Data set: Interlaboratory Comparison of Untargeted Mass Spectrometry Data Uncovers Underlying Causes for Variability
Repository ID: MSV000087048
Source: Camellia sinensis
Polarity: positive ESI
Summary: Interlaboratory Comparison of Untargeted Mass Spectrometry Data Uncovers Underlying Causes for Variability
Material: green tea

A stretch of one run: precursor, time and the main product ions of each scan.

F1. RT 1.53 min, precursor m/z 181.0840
56.942:4 84.961:4 95.974:8 96.057:5 97.969:100 98.962:6 98.972:7 99.972:4 100.933:9 108.057:11 110.072:8 113.963:7 122.060:4 135.045:9 135.067:19 137.084:34 138.067:47 139.070:6 141.959:41 163.040:31 163.062:71 164.043:6 164.063:5 170.080:5

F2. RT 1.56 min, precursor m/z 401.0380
139.030:4 221.962:11 222.971:3 285.009:3 292.969:4 304.001:3 316.972:6 317.983:14 318.985:4 330.991:24 331.992:10 333.006:3 335.007:16 341.980:3 342.993:7 359.993:100 360.998:34 361.992:5 362.007:5 363.002:4

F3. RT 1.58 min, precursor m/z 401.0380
139.040:29 151.040:10 155.046:5 163.040:5 196.085:5 202.082:8 218.990:6 219.951:5 221.963:19 240.962:5 256.997:5 277.075:8 281.918:11 295.077:7 299.098:6 302.957:5 315.056:5 316.973:5 317.977:16 318.028:6 318.992:9 325.076:8 326.819:7 327.956:6 329.010:6 330.988:32 331.993:17 358.993:10 359.994:100 360.995:52 361.013:10 361.134:6 361.439:5 362.004:13 362.995:6 385.103:5

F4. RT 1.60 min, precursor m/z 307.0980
139.040:100 140.044:9 151.040:6 163.041:10 169.049:6 181.051:10 223.062:3 230.917:5

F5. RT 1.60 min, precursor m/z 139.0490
56.964:5 60.986:12 65.038:3 71.014:3 77.001:7 79.020:5 80.946:4 80.975:11 83.052:10 86.003:5 93.036:7 96.958:3 97.033:5 97.970:7 97.997:3 98.962:75 98.985:51 100.958:27 102.014:100 111.043:13 120.026:3 121.031:9 121.077:12 121.976:7 125.027:4

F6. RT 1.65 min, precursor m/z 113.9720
65.039:4 70.068:5 72.904:5 72.939:34 77.039:7 89.040:17 90.047:58 91.054:100 96.046:5 111.848:5

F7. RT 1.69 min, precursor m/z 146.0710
62.020:5 78.996:3 84.047:5 89.941:34 91.054:11 96.962:24 103.957:18 104.956:7 105.955:6 105.981:5 107.001:3 110.959:4 112.956:26 113.963:11 114.984:7 115.055:3 117.054:15 117.080:4 118.066:100 119.046:11 119.068:13 119.087:5 121.030:3 127.054:5 128.050:3 128.959:6 130.047:5 130.969:13 134.919:18

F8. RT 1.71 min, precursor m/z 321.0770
125.025:10 127.040:4 139.040:100 140.044:8 150.032:3 151.039:15 153.020:6 155.035:13 163.041:4 179.033:5 181.053:3 183.024:7 183.035:8 229.050:5 247.061:4 257.045:8 269.044:4 275.058:14 277.075:3 287.056:3 303.051:10 305.067:18 306.072:5

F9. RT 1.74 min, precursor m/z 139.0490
53.008:3 56.964:3 60.959:5 60.985:6 65.038:7 68.996:3 76.999:13 80.945:10 80.973:12 83.047:8 86.008:14 93.034:20 94.042:6 95.082:3 96.964:5 97.028:6 97.968:12 98.961:100 98.985:62 99.961:5 100.958:22 102.014:91 107.000:3 108.961:5 110.074:4 111.044:37 115.055:3 116.004:3 118.961:6 120.025:10 120.041:4 121.022:6 121.033:14 121.061:4 121.973:11

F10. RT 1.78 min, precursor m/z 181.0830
84.961:3 95.974:5 96.057:4 97.969:100 98.962:7 98.972:5 100.932:11 113.965:6 124.052:54 125.052:4 139.003:7 140.959:4 141.959:37 165.016:5

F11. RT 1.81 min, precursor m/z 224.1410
58.064:4 60.081:3 79.055:9 93.070:36 97.970:16 119.049:4 121.065:24 138.974:4 139.036:3 141.938:4 141.960:8 142.063:6 165.056:100 166.060:13 167.065:4 170.059:14

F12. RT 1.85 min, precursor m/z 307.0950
111.043:4 123.046:13 139.041:100 140.043:15 145.046:8 151.041:11 163.040:12 164.965:4 167.032:6 168.068:5 169.067:8 170.988:4 180.961:8 181.049:9 181.962:4 191.994:7 201.001:5 221.045:7 221.986:16 224.000:4 225.982:6 229.053:4 230.904:8 230.920:31 233.042:8 247.028:4 247.062:11 249.041:7 249.860:4 249.874:18 250.045:4 265.824:4 265.973:24 266.974:4 275.051:4 291.055:4

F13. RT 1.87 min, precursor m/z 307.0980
139.040:100 140.042:10 151.040:8 163.038:12 169.052:5 181.051:11 223.060:3 230.917:5

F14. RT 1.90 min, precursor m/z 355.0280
99.054:7 103.075:7 123.048:9 139.039:100 145.047:9 150.952:8 163.034:8 164.967:20 174.056:11 176.955:12 196.074:6 207.059:5 220.948:14 220.972:5 223.139:8 232.987:6 234.972:7 247.003:6 260.027:6 272.930:10 272.984:7 273.925:5 275.985:9 283.093:5 287.033:7 313.085:20 314.978:7 314.995:23 315.985:13 317.982:57 318.010:6 326.053:7 327.084:8 339.145:9 341.096:6 342.988:15

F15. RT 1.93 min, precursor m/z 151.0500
67.055:4 70.942:3 72.937:39 95.050:10 105.034:8 107.052:7 111.969:5 113.965:100 123.045:90 124.048:5 125.062:5 133.029:55 134.031:6 135.043:4

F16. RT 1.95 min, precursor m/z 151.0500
70.942:5 70.959:4 72.938:52 111.969:9 113.964:100 123.045:24 133.030:9

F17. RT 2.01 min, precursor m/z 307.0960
139.040:100 140.043:10 151.040:6 163.040:10 181.051:11 223.062:3

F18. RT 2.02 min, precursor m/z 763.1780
127.040:9 139.040:28 140.041:3 151.039:20 153.021:4 155.034:15 179.034:15 263.054:15 264.060:4 275.056:12 277.072:19 287.055:56 288.058:11 289.069:10 299.055:9 305.066:100 306.070:21 307.075:5 317.066:20 318.067:3 407.074:8 425.086:34 426.087:7 443.096:37 444.102:8 459.093:4 591.147:7 593.121:3 595.106:8

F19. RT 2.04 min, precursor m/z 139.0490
55.055:4 60.985:25 65.039:15 67.055:4 68.055:4 68.995:4 69.031:8 69.046:4 79.017:3 80.944:5 80.974:7 83.048:8 86.007:7 93.034:18 94.036:6 95.046:5 96.962:8 97.030:7 97.970:6 98.962:100 98.985:36 99.955:6 100.958:28 102.013:74 108.959:5 110.074:11 111.046:27 112.051:4 116.005:6 120.024:7 120.042:5 121.029:32 121.049:5 121.976:4 123.002:4 123.045:4

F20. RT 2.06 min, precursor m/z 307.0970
139.040:100 140.044:10 147.045:5 151.042:4 163.040:9 169.050:3 181.050:11

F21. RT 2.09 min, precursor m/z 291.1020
123.045:44 124.049:4 139.040:100 140.043:8 147.045:16 165.056:21 207.066:16

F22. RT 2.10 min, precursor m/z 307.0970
112.076:14 139.040:100 140.044:15 151.040:5 163.040:11 166.085:11 169.049:4 181.051:10 214.075:3 223.058:5 228.989:3 289.070:8

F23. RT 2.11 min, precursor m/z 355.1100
103.074:12 112.073:85 112.081:41 130.055:17 137.061:30 139.037:53 163.044:13 175.076:21 177.048:25 184.003:18 187.071:14 192.098:26 193.048:100 194.978:14 198.022:23 212.000:19 214.941:13 216.037:27 221.134:12 224.913:14 224.978:14 230.052:14 247.997:18 253.050:14 266.998:22 269.984:14 274.962:15 276.995:13 277.063:17 281.979:12 291.072:19 305.023:14 309.097:27 311.125:13 316.996:12 337.072:15

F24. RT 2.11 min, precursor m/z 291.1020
123.045:42 124.049:5 139.040:100 140.043:9 147.045:16 150.110:8 163.040:3 165.055:22 207.066:14

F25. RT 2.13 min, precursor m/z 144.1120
71.050:16 84.045:24 84.082:27 91.053:3 99.044:4 102.015:5 103.957:3 112.077:100 113.080:7 119.050:10

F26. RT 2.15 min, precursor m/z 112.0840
65.040:15 72.936:67 72.944:15 82.051:35 83.059:16 84.046:100 84.079:48 85.043:14 87.021:14 88.029:10 94.919:14 95.025:29

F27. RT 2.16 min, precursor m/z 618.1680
139.039:7 148.056:6 148.104:3 151.040:18 153.019:4 163.040:34 164.044:4 175.040:4 195.088:38 196.091:5 301.071:100 302.075:19 303.071:3 303.086:3 319.082:59 320.086:12 321.059:6 417.053:3 469.083:3 471.092:96 472.098:27 473.106:7 485.061:5 601.163:4

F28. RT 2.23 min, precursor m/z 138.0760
69.045:25 80.946:3 83.061:28 97.039:6 97.968:4 98.962:29 98.985:11 100.957:4 109.040:12 110.072:100 111.056:6 111.076:8 120.045:4 121.029:5 122.022:9 122.032:5 123.043:25

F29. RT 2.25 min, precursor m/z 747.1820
123.045:9 127.040:20 135.044:9 139.040:50 151.040:30 155.035:11 163.038:14 179.034:11 247.060:32 248.062:7 259.061:11 261.075:9 263.057:8 271.056:9 271.070:7 275.055:32 277.071:12 287.055:62 288.059:9 289.071:100 290.074:18 299.055:10 301.073:26 305.066:72 306.070:12 317.065:21 409.090:31 425.086:36 427.102:27 428.102:6 443.097:32 444.102:7 459.094:7 577.124:7 579.115:10 595.104:7

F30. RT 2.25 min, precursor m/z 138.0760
55.027:5 65.039:5 68.040:3 69.044:17 80.973:4 81.045:5 83.061:31 86.005:5 94.029:4 94.040:6 95.047:6 96.961:7 97.041:6 97.966:8 98.962:59 98.985:25 99.964:5 100.957:6 108.962:4 109.029:3 109.040:12 109.067:3 110.072:100 111.044:10 111.057:6 111.074:6 120.044:5 121.025:12 122.031:3 122.040:8 123.044:19

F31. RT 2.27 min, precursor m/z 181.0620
56.942:5 95.975:6 96.974:3 97.969:100 98.962:12 98.972:14 100.040:8 100.933:5 100.957:5 113.963:9 123.046:3 139.961:6 140.966:3 141.959:37 142.961:3 144.102:3 153.029:4 165.020:12 181.064:26

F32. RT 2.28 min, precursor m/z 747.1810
123.045:33 127.040:42 139.040:25 151.039:16 153.019:5 155.035:8 179.035:24 263.055:21 264.061:5 273.077:20 275.055:43 276.056:7 277.069:9 287.054:100 288.057:19 289.070:14 291.087:7 299.054:21 301.069:5 305.065:76 306.070:11 317.065:35 318.065:7 391.083:5 409.090:25 425.086:66 426.090:17 427.096:10 437.090:5 443.097:64 444.100:16 455.095:8 561.098:5 577.134:6 579.112:22 580.115:8

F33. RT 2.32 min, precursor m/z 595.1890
139.040:11 283.061:8 313.070:28 325.069:11 337.073:16 355.079:23 367.082:12 367.962:9 379.080:27 385.968:9 397.090:14 409.092:33 410.089:10 415.101:33 421.091:19 427.102:34 433.113:79 434.114:17 439.104:31 440.103:8 445.105:9 457.114:100 458.117:37 475.122:34 476.127:12 481.111:32 499.123:27 511.122:26 512.130:10 523.122:22 529.133:20 541.135:23 542.134:12 559.146:42 577.153:44 578.159:13

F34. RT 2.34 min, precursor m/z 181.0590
95.974:5 97.969:100 98.963:10 99.972:3 100.931:6 100.959:7 113.964:6 135.046:4 140.965:7 141.959:26 142.959:4 163.038:5 165.020:4 181.062:12

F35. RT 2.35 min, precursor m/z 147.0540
91.055:34 92.059:3 119.050:100 120.053:9

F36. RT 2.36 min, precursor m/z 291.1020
123.045:45 124.048:4 139.040:100 139.074:5 140.043:8 147.045:16 165.055:22 207.066:15

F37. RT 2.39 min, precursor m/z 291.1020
123.045:44 124.048:4 139.040:100 139.075:5 140.043:8 147.045:16 151.040:3 165.056:21 207.066:15

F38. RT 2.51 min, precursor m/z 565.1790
325.071:15 337.071:10 355.082:11 379.082:42 380.084:10 391.082:20 397.092:43 398.096:10 409.093:73 410.096:20 415.101:19 421.092:14 427.103:100 428.106:26 433.093:14 439.103:16 445.112:43 446.115:11 451.103:27 457.112:45 458.115:13 469.113:49 470.116:14 475.111:20 481.114:50 482.116:16 493.113:36 494.118:10 499.124:53 500.127:15 511.124:91 512.126:28 529.135:85 530.137:26 547.145:75 548.149:23

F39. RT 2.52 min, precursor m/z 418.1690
177.054:3 205.050:15 250.108:100 251.111:16 262.108:11 274.110:4 327.087:6 355.082:4 400.139:15 401.141:4

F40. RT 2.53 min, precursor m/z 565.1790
325.071:10 337.070:5 349.071:4 355.082:6 379.082:24 380.085:6 391.081:18 392.084:5 397.091:6 409.092:68 410.095:18 427.102:100 428.106:27 429.109:5 433.092:7 439.102:5 445.111:12 446.112:4 457.112:12 463.102:6 469.112:6 475.116:15 476.120:5 481.113:34 482.116:9 493.112:14 494.116:4 499.123:31 500.126:9 511.123:70 512.128:22 513.130:4 529.134:48 530.137:16 547.144:36 548.148:10
